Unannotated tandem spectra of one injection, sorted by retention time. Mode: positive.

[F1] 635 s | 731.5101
100.0400;12
180.0278;14
198.0415;13
235.2084;12
252.2309;37
256.2311;12
275.2029;24
284.2954;16
292.2294;12
379.2636;15
393.2774;12
461.2895;15
504.4754;17
522.4868;24
523.4910;21
534.4568;12
540.4943;21
558.5123;14
580.4556;21
713.4918;63
714.4969;28
731.5060;100

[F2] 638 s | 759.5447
109.0993;12
184.0701;16
377.2390;18
377.2901;10
379.2619;31
380.2935;100
381.2942;27
382.2864;21
383.1990;12
383.2903;21
385.2276;11
392.2641;14
393.2730;11
395.2927;21
402.2792;20
403.2642;20
405.2769;23
409.2732;12
421.2719;11
495.4732;11
535.3173;16
759.5377;37

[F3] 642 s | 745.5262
134.0426;15
138.0543;15
197.0578;15
198.0397;20
215.0664;13
234.2254;14
247.2036;12
265.2178;17
275.2062;14
282.2407;13
330.2434;13
362.2320;26
369.2752;11
371.2946;11
379.2629;11
380.2957;10
391.2545;12
402.2733;26
407.2555;11
408.2400;11
425.2603;14
745.5175;100

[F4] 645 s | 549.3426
146.0946;5
146.1186;5
157.0985;5
161.0606;5
179.0732;5
185.0773;10
189.0951;6
198.1129;5
207.0697;10
225.0753;7
279.0883;7
291.1756;5
377.1931;5
378.2278;5
433.2486;5
437.2208;5
489.3240;5
533.3895;5
547.2944;10
547.4269;7
547.4979;5
549.3407;100

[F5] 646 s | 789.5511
164.0558;9
228.0473;14
229.0829;9
245.0702;9
249.2255;9
275.2001;11
276.2713;10
328.2443;11
382.2623;10
392.2658;9
405.2782;15
415.2467;9
417.2773;10
421.3030;10
425.3229;9
455.2686;10
456.2535;10
773.5092;9
785.5038;9
786.5869;10
787.5295;9
789.5468;100

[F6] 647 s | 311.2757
129.0702;11
141.0685;12
143.0856;31
144.0877;11
145.1015;27
151.1495;22
157.1029;21
159.1183;27
171.1163;35
173.1327;16
185.1316;23
187.1470;16
199.1496;21
201.1637;19
213.1632;21
227.1753;11
227.1948;16
241.1953;16
255.2108;23
309.2601;24
309.3138;12
311.2747;100

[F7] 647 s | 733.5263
180.0316;11
188.0565;8
198.0383;10
213.0633;9
215.0655;13
253.0677;7
272.2599;20
275.2036;7
301.2525;7
310.2334;6
328.2478;7
338.2667;10
362.2301;9
391.2655;10
403.2591;8
407.2859;7
426.2477;12
427.2540;7
730.4440;10
731.4720;7
731.5243;10
733.5204;100

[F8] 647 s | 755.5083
375.2836;9
379.2676;15
380.2815;12
383.2880;9
387.3257;16
392.2701;10
393.2714;14
395.2651;11
399.2710;10
419.2971;11
421.3133;14
423.2853;10
425.3016;16
494.4833;19
496.4983;10
510.5001;11
594.4764;24
622.4637;10
640.4800;16
641.4804;11
753.5114;9
755.5022;100

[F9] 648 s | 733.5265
134.0446;17
180.0293;30
188.0556;13
198.0387;17
215.0686;13
264.2342;8
265.2163;22
266.2462;10
272.2599;32
274.2182;13
275.1995;17
282.2421;13
310.2401;10
328.2480;8
338.2645;8
346.2578;7
362.2327;17
363.2363;8
425.2663;14
715.5172;8
716.5122;8
733.5205;100

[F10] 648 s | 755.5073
146.1234;6
323.2159;7
349.3141;6
367.2527;7
379.2615;6
381.2698;7
383.2244;8
383.2926;7
386.3135;6
393.2823;10
395.2938;8
397.3105;7
403.2584;9
405.2686;9
417.2828;10
474.4227;6
494.4952;9
594.4697;12
640.4711;13
641.4843;12
732.3984;6
755.5040;100

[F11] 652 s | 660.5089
97.1029;7
111.0534;8
200.2033;19
221.0871;8
254.2842;7
266.2850;30
267.2864;11
279.1186;12
284.2951;42
301.2612;8
448.4497;7
449.4580;9
466.4625;64
467.4627;28
478.3464;9
484.4741;100
485.4787;35
495.2774;8
515.3082;7
619.3700;9
642.4919;10
660.5016;42

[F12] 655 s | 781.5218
184.0744;9
311.2684;10
385.3069;10
387.2740;9
391.2555;10
395.2972;14
397.2960;8
405.2746;8
409.3050;8
419.2950;7
435.3314;8
437.2920;16
524.5031;21
525.4960;9
534.4786;8
582.2614;7
584.5306;7
620.4814;17
622.4813;9
666.4952;23
736.0309;7
781.5182;100

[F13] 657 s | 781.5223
184.0751;8
282.2776;4
383.2906;4
387.3290;4
402.2496;4
405.2760;7
419.2773;4
444.3492;5
447.2784;5
524.5083;5
525.5070;7
585.5201;4
602.5430;5
620.4836;9
621.5038;7
666.4921;14
667.4912;10
763.4962;5
778.5502;5
779.4514;4
779.5046;4
781.5165;100

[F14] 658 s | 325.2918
128.0632;17
131.0867;13
133.1026;14
143.0854;20
145.1041;23
157.0996;45
159.1160;21
169.1014;15
171.1160;34
171.1402;14
172.1214;15
173.1345;13
185.1315;24
187.1490;18
197.1287;15
199.1446;22
211.1482;14
213.1668;13
255.2062;14
323.2749;36
323.3330;26
325.2872;100

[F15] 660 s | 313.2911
105.0674;10
129.0655;10
131.0849;30
133.0989;10
142.0767;10
143.0832;22
145.1016;41
159.1163;49
171.1174;21
172.1220;12
173.1329;26
185.1318;16
187.1487;22
199.1489;18
201.1689;19
215.1788;13
241.1903;14
255.2072;12
256.2674;11
311.2331;22
311.2739;64
313.2892;100

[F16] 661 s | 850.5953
238.2520;13
239.2561;2
256.2639;27
257.2672;6
268.2601;2
274.2731;4
275.2762;2
286.2743;14
287.2786;4
506.4916;16
507.4946;4
524.5045;100
525.5070;36
526.5098;8
542.5143;40
543.5159;15
544.5181;3
700.5224;3
718.5472;34
719.5483;17
720.5496;6

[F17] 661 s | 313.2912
117.0698;13
128.0628;10
129.0704;15
131.0862;27
143.0863;23
145.1005;30
147.1141;11
157.1003;21
158.1049;11
159.1178;32
161.1292;12
171.1176;15
173.1006;10
173.1323;34
185.1329;19
187.1478;29
201.1626;29
202.1632;13
243.2101;18
255.2080;11
311.2730;76
313.2884;100

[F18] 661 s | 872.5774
199.0169;8
231.2128;9
276.0728;6
331.0615;16
391.2084;7
417.2755;7
421.3154;8
447.3099;6
453.3441;6
454.2953;5
463.3254;7
482.3184;5
493.3506;7
503.3035;5
535.2708;5
564.4922;27
565.4960;19
740.5270;36
741.5301;18
742.5332;14
743.6740;5
872.5660;100

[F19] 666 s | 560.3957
133.0665;20
135.1121;17
146.1151;13
148.1113;12
151.0751;14
179.0714;19
181.1269;12
197.0786;27
198.0860;12
206.1228;13
257.0949;15
279.0784;23
335.1350;37
369.2231;15
390.2624;12
391.2058;47
416.3355;12
447.2661;16
448.2736;21
558.3074;14
558.3737;44
560.3929;100

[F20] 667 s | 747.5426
134.0449;8
180.0310;7
198.0385;6
264.2335;5
265.2180;8
275.2048;8
277.2404;4
286.2726;9
287.2766;5
290.2473;5
362.2301;12
365.2747;5
376.2397;5
426.2477;5
443.2746;4
461.2876;4
685.4782;5
728.5428;9
729.5387;12
730.5221;5
745.4971;7
747.5385;100

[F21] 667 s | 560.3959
151.0760;11
179.0713;33
181.1264;8
197.0828;32
208.1297;9
236.1237;16
239.0942;13
257.1031;10
279.0766;26
332.2000;7
335.1449;8
336.1396;10
391.2037;12
446.2523;8
447.2589;11
448.2675;11
491.9554;7
500.3689;8
503.3369;19
558.3800;48
558.4974;10
560.3928;100

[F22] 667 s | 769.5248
184.0755;17
361.3101;8
373.3027;10
385.3073;9
389.2955;14
391.2546;8
397.3079;13
407.2907;8
409.3083;13
410.2998;8
417.2735;12
418.2789;9
440.4080;8
445.2995;8
502.4052;11
608.4843;18
638.4879;10
654.4811;16
679.5190;10
766.5900;8
767.6793;8
769.5186;100

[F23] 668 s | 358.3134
108.0866;8
109.0989;8
120.0406;20
137.1305;9
156.0943;8
157.1002;9
159.1147;8
171.1152;11
175.0726;7
185.1322;20
199.1104;8
199.1503;7
223.1546;8
229.1879;11
241.8036;8
242.1983;12
275.1954;13
301.2155;9
319.2393;10
341.2836;22
356.2966;19
358.3098;100

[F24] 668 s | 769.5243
361.3124;12
376.3421;9
395.2923;8
397.3068;10
401.2883;9
403.2621;8
405.2771;10
408.3022;11
410.3100;9
419.2875;7
421.2387;7
421.3045;9
424.3302;7
445.3014;8
533.3564;7
608.4771;8
636.4770;7
638.4950;8
654.4854;12
655.4976;7
751.4976;10
769.5164;100

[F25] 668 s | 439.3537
105.0705;7
119.0954;7
123.1153;8
131.0809;10
149.0972;8
163.1034;7
186.1337;7
199.1094;10
219.1361;8
251.1798;7
274.9634;6
384.3007;8
395.2916;9
399.2813;9
401.2807;8
419.2898;8
436.3226;10
436.3926;15
437.2350;16
437.3024;17
437.3362;13
439.3502;100

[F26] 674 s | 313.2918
105.0681;20
117.0711;12
119.0858;14
129.0686;11
131.0848;45
133.1009;16
143.0848;31
145.1004;80
157.1011;10
159.1170;82
161.1323;22
171.1195;18
173.1307;40
174.1373;9
175.1139;9
185.1301;12
187.1479;15
201.1622;14
231.2130;9
243.2134;14
311.2721;16
313.2904;100

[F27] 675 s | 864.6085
238.2484;16
256.2620;38
257.2694;10
300.2909;20
301.2916;9
365.1921;10
417.2941;8
423.3265;8
451.3233;11
453.2920;7
477.3183;99
478.3212;24
479.3281;11
520.5087;10
538.5183;100
539.5212;31
540.5220;15
556.5298;66
557.5345;21
732.5613;40
733.5623;43
734.5656;9

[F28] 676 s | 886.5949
171.0638;6
316.3153;5
331.0637;19
365.1948;6
432.2895;5
433.3082;7
463.3060;8
477.3180;100
478.2628;6
478.3228;29
479.3212;7
489.3293;5
491.2975;5
501.2780;5
547.2645;8
606.2803;7
607.2911;9
608.2866;5
754.5410;10
755.5478;6
883.5978;5
886.5859;33

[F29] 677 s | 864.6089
238.2561;13
256.2633;32
257.2622;6
300.2919;18
413.2788;8
431.2946;9
439.3202;6
473.3619;6
474.3545;20
477.3208;74
478.3190;21
479.3289;8
520.5061;13
538.5194;100
539.5204;30
540.5238;9
556.5292;80
557.5312;28
558.5400;6
732.5583;79
733.5647;52
734.5685;16

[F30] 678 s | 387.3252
135.0889;8
139.1503;6
141.0689;10
147.1157;8
149.0236;100
167.0333;23
168.8971;7
177.1078;6
179.1782;10
242.2095;6
245.1346;16
323.2075;7
327.2747;7
332.2187;7
341.3211;7
345.3154;8
351.2687;7
367.3046;8
369.3164;25
384.3107;7
385.3106;34
387.3244;30

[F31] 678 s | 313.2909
117.0715;5
119.0881;10
129.0663;8
131.0869;25
133.1000;10
141.0723;7
143.0825;13
145.1023;37
159.1173;38
160.1221;9
173.1328;20
183.0969;6
187.1472;19
197.1299;6
215.1945;5
216.1791;7
243.2078;7
257.2200;5
271.2436;8
310.3135;9
311.2739;7
313.2894;100

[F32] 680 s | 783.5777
149.0242;3
184.0730;7
189.0164;3
279.1590;3
301.1421;11
389.2881;5
390.3472;4
391.2895;12
392.2827;5
393.2983;100
394.3023;26
395.2970;10
396.3199;3
397.3038;4
413.2673;84
414.2675;22
415.2738;6
524.5021;10
525.5063;6
588.3915;3
693.5488;3
783.5715;7

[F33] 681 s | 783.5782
184.0727;6
279.1519;2
283.1472;3
301.1395;8
389.2870;3
391.2822;24
392.2874;15
393.2968;76
394.3010;23
395.2950;6
395.3272;6
396.2953;3
396.3217;2
397.3025;7
397.3446;3
413.2661;100
414.2687;28
415.2731;8
431.3003;2
524.5007;8
526.5209;2
589.3704;2

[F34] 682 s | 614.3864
105.0335;49
118.0520;56
204.0027;44
234.9991;39
263.0565;43
265.0471;58
301.0015;95
303.9961;40
310.2472;75
321.0074;39
326.9751;59
344.9918;100
346.9886;41
363.1831;39
372.6936;56
421.7411;37
428.2422;45
458.1151;44
569.2388;41
570.2453;38
571.2408;41
612.5447;66

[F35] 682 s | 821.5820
191.0196;7
301.1402;8
413.2649;90
414.2728;22
429.2403;97
429.3305;10
430.2440;37
430.3316;7
431.1973;9
431.2399;21
431.2902;100
431.3441;11
432.2932;30
432.3429;9
433.3058;17
433.3576;9
434.3052;8
435.2793;10
435.3205;23
436.3297;10
437.2953;9
821.5927;20

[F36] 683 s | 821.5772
238.2489;7
301.1391;16
347.2609;7
391.2801;7
413.2630;74
414.2635;16
427.2585;7
427.3010;8
429.2397;100
429.3239;12
430.2427;20
431.2347;14
431.2884;83
431.3423;14
432.2345;8
432.2946;21
433.3061;28
434.3044;8
435.3226;11
449.3023;6
803.5577;7
821.5847;14

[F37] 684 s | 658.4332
145.0650;6
160.1277;6
204.1399;7
228.1407;13
246.1480;18
256.1345;13
265.1434;7
271.1052;8
274.1440;17
292.1545;12
293.1576;7
310.1648;10
374.1623;10
427.2544;8
434.1768;8
486.2862;10
487.2870;8
488.2905;7
539.3951;7
546.2985;7
598.4050;10
658.4275;100

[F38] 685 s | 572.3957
177.1130;4
202.1210;10
203.1133;6
220.1336;4
248.1317;8
266.1384;13
288.1205;10
317.1732;5
348.1417;4
349.1414;5
400.2452;11
401.2577;4
460.2689;7
460.4042;4
461.2807;7
513.3905;4
569.3195;4
569.4967;4
570.3586;5
570.4576;4
570.5016;11
572.3925;100

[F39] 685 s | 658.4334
201.1297;5
210.1280;5
219.1366;6
228.1384;7
229.1385;5
246.1481;14
256.1355;10
274.1434;10
292.1538;15
294.1622;4
314.1312;4
374.1576;4
426.2534;4
486.2822;15
487.2829;7
538.3853;7
546.2985;5
547.3001;4
572.4128;4
598.4083;11
655.3344;4
658.4285;100

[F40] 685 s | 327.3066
119.0813;9
130.0763;8
131.0844;10
133.1018;7
143.0848;16
145.1012;15
146.1033;8
147.1180;7
157.1016;19
159.1177;24
171.1145;12
173.1324;13
187.1480;14
199.1457;8
201.1648;12
229.1972;10
256.2115;8
257.2225;9
269.2245;7
283.2379;7
325.2885;57
327.3033;100

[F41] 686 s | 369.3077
84.0867;3
99.0446;31
113.1332;5
127.0384;100
128.0423;6
145.0494;39
147.0580;5
156.0893;5
171.0777;4
187.1094;5
199.0574;5
221.1371;7
239.1610;3
257.1746;11
261.1782;3
271.2059;4
313.2560;4
315.2637;4
319.3325;6
355.2921;4
367.2499;8
367.2960;7

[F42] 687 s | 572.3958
146.1210;2
175.1088;2
193.1199;2
202.1213;9
203.1245;2
220.1326;2
221.1404;2
230.1197;3
248.1271;8
249.1343;4
266.1380;3
267.1396;3
288.1228;4
317.1721;2
348.1412;3
400.2436;9
401.2462;3
460.2653;7
512.3661;5
569.3507;3
570.4355;2
572.3904;100

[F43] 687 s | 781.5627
146.1163;7
184.0749;10
302.1375;8
389.3364;7
391.2821;67
392.2828;24
393.2861;7
401.2366;6
409.3103;10
413.2650;100
413.3374;8
414.2684;20
415.2724;7
447.2795;12
514.4175;11
524.5130;13
525.5456;6
777.5673;13
778.5613;10
779.5046;9
779.5511;7
779.6053;7

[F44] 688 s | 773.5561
180.0285;9
198.0370;12
215.0627;12
247.2033;9
249.2216;9
265.2158;10
282.2504;8
292.2287;8
311.2893;8
328.2385;8
338.3428;19
362.2326;10
387.3250;10
407.2563;13
409.3112;9
413.2656;12
425.2630;9
426.2447;13
435.3199;9
443.2784;8
759.4096;9
773.5509;100

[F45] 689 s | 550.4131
146.1203;11
147.1168;15
157.1034;12
174.1225;13
175.1087;12
193.1208;18
202.1233;32
220.1344;26
221.1190;35
225.1224;12
243.1379;16
248.1278;88
249.1320;16
266.1383;100
267.1416;17
269.1937;12
337.2512;13
355.2613;13
378.2642;28
523.4272;13
548.3195;13
548.5120;13

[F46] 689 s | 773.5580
134.0451;18
170.0446;21
180.0280;31
184.0742;10
198.0394;25
215.0685;13
265.2171;19
274.2174;14
275.2018;13
282.2421;18
292.2244;13
312.2851;12
338.3428;16
339.3379;11
362.2315;13
389.3362;10
407.2501;11
419.2958;10
426.2513;17
443.2757;14
755.5458;13
773.5535;100

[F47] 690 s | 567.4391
133.1021;11
146.1163;9
150.1368;11
175.1108;11
187.1478;14
202.1227;35
203.1027;11
220.1332;16
230.1215;19
248.1265;53
266.1393;100
267.1424;29
288.1213;11
378.2632;35
379.2709;13
400.2404;11
439.3080;10
491.3835;10
564.4655;12
564.5421;12
565.3476;16
565.5527;10

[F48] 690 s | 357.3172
129.0736;8
131.0862;13
132.0621;6
141.0714;8
143.0816;9
147.1151;6
157.1007;18
159.0854;15
177.0917;7
201.0803;11
204.1100;6
215.1803;8
241.1924;9
301.2568;7
315.2736;6
337.2887;11
337.3587;7
338.3410;6
341.2715;10
355.1725;7
355.2965;39
357.3151;100

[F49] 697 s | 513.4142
128.1065;7
191.0638;7
191.1023;6
195.1245;5
236.1330;6
244.1157;7
276.1788;6
283.1765;10
413.3401;9
416.3067;7
469.3483;9
493.4392;5
494.4664;5
495.3320;8
501.2631;6
510.3738;9
510.4118;5
510.5038;18
511.3092;13
511.3626;73
511.5053;14
513.4130;100

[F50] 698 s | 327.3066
105.0700;20
106.0750;10
117.0701;12
119.0863;21
130.0792;13
131.0840;36
132.0900;11
133.1010;22
143.0850;26
145.1020;38
146.1057;15
157.1015;33
159.1163;63
160.1202;12
171.1150;21
173.1326;58
187.1471;30
201.1634;11
215.1780;12
243.2099;9
325.2882;22
327.3050;100

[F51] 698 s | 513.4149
109.0961;4
122.0949;9
169.0910;4
183.1157;5
205.1674;4
221.0840;4
225.0911;4
228.0127;4
275.0814;5
292.1829;5
369.2965;4
383.3236;4
417.3240;5
497.3926;6
510.3416;4
510.3741;6
510.4130;5
510.5024;11
511.2676;5
511.3623;47
511.5007;10
513.4134;100

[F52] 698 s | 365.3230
105.0728;16
123.1177;8
145.1001;15
155.0879;10
159.1166;29
161.0984;11
184.0399;9
185.1296;12
211.1459;13
239.1796;12
253.1951;9
255.2089;11
267.2136;15
281.2244;14
305.2299;9
327.2927;10
345.3180;12
347.3313;8
349.3422;11
363.2633;10
363.3031;63
365.3188;100

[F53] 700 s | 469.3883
121.1003;3
131.0889;3
152.0803;3
155.0896;4
158.1085;3
199.1473;3
279.2280;4
283.2035;4
338.0659;3
425.3441;6
427.2978;7
429.2791;5
431.2956;4
464.9230;3
466.3705;4
466.4077;4
466.4390;9
466.5649;3
467.2501;4
467.3370;15
467.4431;6
469.3870;100

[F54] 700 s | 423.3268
91.0527;17
126.1417;18
137.1305;16
147.0771;16
149.1335;17
157.0599;18
159.0828;26
185.1289;16
209.0599;17
223.1499;23
227.1756;17
282.2203;16
322.2321;22
338.2854;22
381.3177;21
405.3100;26
409.3085;19
420.3211;23
421.2116;29
421.3056;100
421.3565;44
423.3286;83

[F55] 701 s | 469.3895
169.1591;3
203.1726;3
296.1808;3
307.2451;3
371.0798;3
409.3098;3
425.3445;2
426.3430;3
427.3085;4
429.2823;3
429.3119;5
431.2898;6
432.3183;2
451.3504;3
453.3650;3
454.3068;3
466.3194;3
466.4400;8
467.3037;8
467.3381;17
467.4430;9
469.3865;100

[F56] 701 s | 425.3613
125.0985;5
151.0960;6
157.0986;6
161.0973;8
181.1199;6
229.1584;6
243.0739;6
252.1680;5
283.2036;6
357.3404;7
367.2728;7
378.1664;6
387.3204;7
405.4070;6
407.3423;5
408.3021;6
408.3931;5
409.3444;9
422.3401;11
423.2842;11
423.3251;19
425.3599;100

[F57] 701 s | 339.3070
95.0855;11
105.0715;10
109.1002;11
123.1172;11
133.1024;11
143.0865;12
145.1001;34
153.1294;11
157.1014;13
158.1102;11
159.1172;31
171.1179;12
173.1309;33
186.1362;10
187.1512;16
213.1649;13
283.2405;11
319.3371;13
321.3170;10
337.2904;11
337.3476;33
339.3027;100

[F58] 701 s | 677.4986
128.1078;3
175.0737;3
199.1166;5
207.1010;4
217.0777;6
237.0794;8
261.0782;5
279.0854;4
307.1545;4
333.2238;4
369.2341;4
433.2803;4
486.2982;3
505.2817;6
505.8604;4
509.2388;5
617.4008;6
617.4836;4
673.5911;5
674.4554;8
675.4596;11
677.4969;100

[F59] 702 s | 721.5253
137.1355;5
238.2465;4
338.3479;4
371.2045;4
379.2290;3
467.3346;4
629.8674;6
663.4946;9
718.4233;4
718.4852;7
719.4739;13
721.5197;100

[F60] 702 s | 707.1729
146.1198;9
157.0974;7
214.2593;7
223.0641;10
224.0731;7
297.0819;13
300.0673;8
341.0120;17
355.0730;13
357.0708;9
371.1060;11
372.0967;9
373.0983;10
374.0997;18
376.0941;11
431.0907;7
447.1092;12
703.5090;8
704.6423;7
705.4827;25
705.5682;9
707.1684;100

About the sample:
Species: Cyanobacteria
Mass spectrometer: maXis
Preparation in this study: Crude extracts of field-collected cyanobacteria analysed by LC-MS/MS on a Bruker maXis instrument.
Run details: material: field-collected marine cyanobacteria crude extract; method: maXis LC-MS/MS
Dataset: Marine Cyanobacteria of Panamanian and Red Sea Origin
